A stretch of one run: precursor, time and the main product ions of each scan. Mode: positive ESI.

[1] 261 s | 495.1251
strong (>30%): 291.0533 309.0650 351.0773
medium (5-30%): 215.0172 263.0573 292.0564 310.0684 333.0658 352.0806
weak (<5%): 199.0220 216.0208 264.0599 281.0678 293.0606 311.0715 334.0687 353.0851 393.0904

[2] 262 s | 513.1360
strong (>30%): 291.0536 309.0648 323.0449 324.0489 351.0778 366.0618
medium (5-30%): 269.1000 292.0568 305.0323 306.0366 310.0685 325.0512 333.0663 352.0814 365.0568 367.0682 408.0727 495.1871

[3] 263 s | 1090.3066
strong (>30%): 275.1873 311.1281 351.0774 453.1159 554.1631 743.1105
medium (5-30%): 291.0528 293.2011 312.1328 323.0473 352.0830 393.0885 454.1179 471.1231 513.1404 555.1669 559.1191 701.0975

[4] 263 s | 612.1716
strong (>30%): 349.0619 367.0734 409.0854
medium (5-30%): 289.0382 307.0496 308.0527 325.0615 350.0656 368.0771 410.0891 437.0806 451.0993 469.1085 479.0940 511.1208
weak (<5%): 369.0793 395.0686 452.1046

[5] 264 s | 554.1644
strong (>30%): 291.0535 309.0653 351.0776
medium (5-30%): 292.0571 310.0686 333.0659 352.0811 393.0899 453.1135
weak (<5%): 215.0172 305.0342 323.0459 334.0695 353.0841 365.0574 394.0941 435.1011 454.1163

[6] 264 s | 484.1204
strong (>30%): 323.0447
medium (5-30%): 305.0334 324.0482
weak (<5%): 241.0709 243.0508 277.0359 306.0361 307.0441 325.0509 341.0549 365.0561 383.0669

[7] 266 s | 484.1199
strong (>30%): 323.0448
medium (5-30%): 305.0335 324.0480
weak (<5%): 277.0366 306.0362 307.0429 325.0532 337.0616 341.0562 365.0572 383.0698 440.1076 482.1185

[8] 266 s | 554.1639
strong (>30%): 351.0776 393.0892
medium (5-30%): 291.0534 309.0646 310.0689 323.0456 333.0657 352.0811 365.0574 366.0616 394.0938
weak (<5%): 292.0568 305.0334 324.0468 353.0830 407.0701 435.1014 453.1125

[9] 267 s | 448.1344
strong (>30%): 406.1225 448.1344
medium (5-30%): 363.0661 377.0823 407.1259
weak (<5%): 277.0369 305.0341 306.0381 323.0453 332.0458 350.0572 364.0712 376.0750 378.0850 405.0789 408.1284 419.0939 420.0975

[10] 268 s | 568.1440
strong (>30%): 365.0577 407.0698
medium (5-30%): 305.0335 323.0451 351.0775 366.0610 408.0735
weak (<5%): 291.0534 306.0370 309.0658 324.0490 352.0811 367.0654 409.0764 423.0804 425.0807 449.0820 467.0929

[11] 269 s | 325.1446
strong (>30%): 266.1041
medium (5-30%): 267.1080 277.0361 280.1201 282.1361 305.0328 308.1177 310.1322
weak (<5%): 159.0959 199.0934 215.0889 221.0426 251.0797 264.0904 295.0477 306.0371 323.0434 325.1424

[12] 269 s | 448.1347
strong (>30%): 405.1380
medium (5-30%): 304.0495 305.0473 321.0773 322.0611 323.0637 348.0652 349.0730 362.0817 376.0985 404.0943 406.1398 407.1411 418.1104
weak (<5%): 276.0532 331.0621 363.0841 391.0852

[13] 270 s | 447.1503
strong (>30%): 405.1384 447.1505
medium (5-30%): 304.0497 305.0501 322.0612 348.0661 349.0727 362.0825 404.0947 406.1408 418.1110
weak (<5%): 276.0537 321.0763 323.0654 331.0628 363.0862 376.0984 391.0860

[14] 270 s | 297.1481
strong (>30%): 252.1241 280.1208
medium (5-30%): 196.0701 237.0994 253.1276 281.1240 297.1483
weak (<5%): 168.0724 183.0977 197.0775 211.0945 222.0751 224.0910 238.1043 254.1320 264.0886 265.0959 282.1275

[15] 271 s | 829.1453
strong (>30%): 321.0291 337.0255 785.1172
medium (5-30%): 305.0339 322.0362 323.0432 338.0281 339.0367 365.0587 379.0386 381.0527 643.0895 644.0923 685.0991 703.1110 745.1220 757.1225 787.1346

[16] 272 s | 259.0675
strong (>30%): 244.0401
medium (5-30%): 211.0573 215.0360 243.0320 245.0434 257.1211 259.0650
weak (<5%): 169.0809 171.0617 183.0611 199.0560 201.0178 216.0428 217.0657 226.0833 229.0157 241.0866 246.0381

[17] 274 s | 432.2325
strong (>30%): 119.0600 135.0566
medium (5-30%): 107.0586 120.0635 129.0305 136.0608
weak (<5%): 69.0012 83.0193 84.9989 91.0249 99.0167 105.0429 108.0624 111.0183 117.0432 133.0412 147.0425 281.1251

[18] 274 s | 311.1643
strong (>30%): 252.1241 294.1369
medium (5-30%): 253.1274 266.1405
weak (<5%): 183.0980 196.0703 197.0771 211.0939 237.0995 254.1310 267.1438 295.1407 311.1640

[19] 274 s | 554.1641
strong (>30%): 323.0448 365.0570
medium (5-30%): 305.0332 324.0482 351.0774 366.0605
weak (<5%): 291.0524 306.0360 309.0655 325.0513 352.0799 367.0636 383.0690 393.0916 425.0813 453.1127

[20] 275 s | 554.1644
strong (>30%): 323.0450 365.0576
medium (5-30%): 305.0340 324.0482 351.0775 366.0605
weak (<5%): 291.0530 306.0378 309.0641 325.0505 352.0812 367.0633 383.0692 393.0882 425.0821 453.1128

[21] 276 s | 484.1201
strong (>30%): 323.0448
medium (5-30%): 305.0334 324.0479
weak (<5%): 277.0373 306.0374 325.0523 341.0546 365.0582 383.0665

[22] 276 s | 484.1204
strong (>30%): 323.0447
medium (5-30%): 305.0338 324.0479
weak (<5%): 277.0374 306.0368 307.0451 325.0523 341.0584 365.0583 383.0674 422.0967 464.1105

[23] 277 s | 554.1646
strong (>30%): 291.0529 309.0648 323.0448 351.0779 365.0573
medium (5-30%): 184.0542 185.0567 292.0575 310.0702 324.0482 333.0671 352.0813 393.0891 453.1136 519.3226
weak (<5%): 353.0826 366.0575 407.1060

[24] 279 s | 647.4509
strong (>30%): 335.2100
medium (5-30%): 121.0035 318.2913 336.2140 337.2211 501.1993 502.2043
weak (<5%): 266.1403 277.2023 300.2771 319.2936 320.0460 365.0594 385.1106 415.1229 416.1295 459.1885 503.2069

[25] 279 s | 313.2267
strong (>30%): 266.1042
medium (5-30%): 81.0389 95.0583 105.0435 147.0939 165.1056 251.0801 252.1218 267.1077 277.2042
weak (<5%): 93.0417 107.0586 109.0756 119.0593 121.0755 135.0920 237.0631 265.0936

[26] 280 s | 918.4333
strong (>30%): 318.2899
medium (5-30%): 282.2670 300.2784 319.2935
weak (<5%): 283.2701 301.2823 320.2958 569.1052 601.1320 602.1368

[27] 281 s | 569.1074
strong (>30%): 485.0827 527.0956 528.0986 569.1065
medium (5-30%): 323.0456 337.2648 443.0716 484.0753 486.0858 529.1014
weak (<5%): 307.0478 325.0605 338.2669 365.0584 367.0734 442.0613 444.0726 487.0909

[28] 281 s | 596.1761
strong (>30%): 351.0780 393.0903
medium (5-30%): 291.0536 309.0653 333.0664 352.0812 394.0936 495.1252
weak (<5%): 292.0573 310.0688 334.0697 353.0838 395.0959 435.1025 477.1152 496.1292 513.1359 559.1208

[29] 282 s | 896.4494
strong (>30%): 318.2899
medium (5-30%): 282.2669 300.2786 319.2933
weak (<5%): 283.2703 301.2822 320.1205 320.2957

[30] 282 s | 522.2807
strong (>30%): 323.0449 337.2638 365.0580
medium (5-30%): 305.0338 324.0482 338.2679 366.0595
weak (<5%): 95.0586 173.0005 184.0517 306.0421 339.0401 350.2572 383.0683 425.0787 435.1039 481.1357 483.1184

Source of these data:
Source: Boletopsis grisea group
Acquired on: impact HD
Setting: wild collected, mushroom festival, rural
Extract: methanol
Material: mushroom fruiting body tissue
Title: Mount Pisgah Mushrooms 2019 Samples
Keywords: Mushrooms, Mount Pisgah
MassIVE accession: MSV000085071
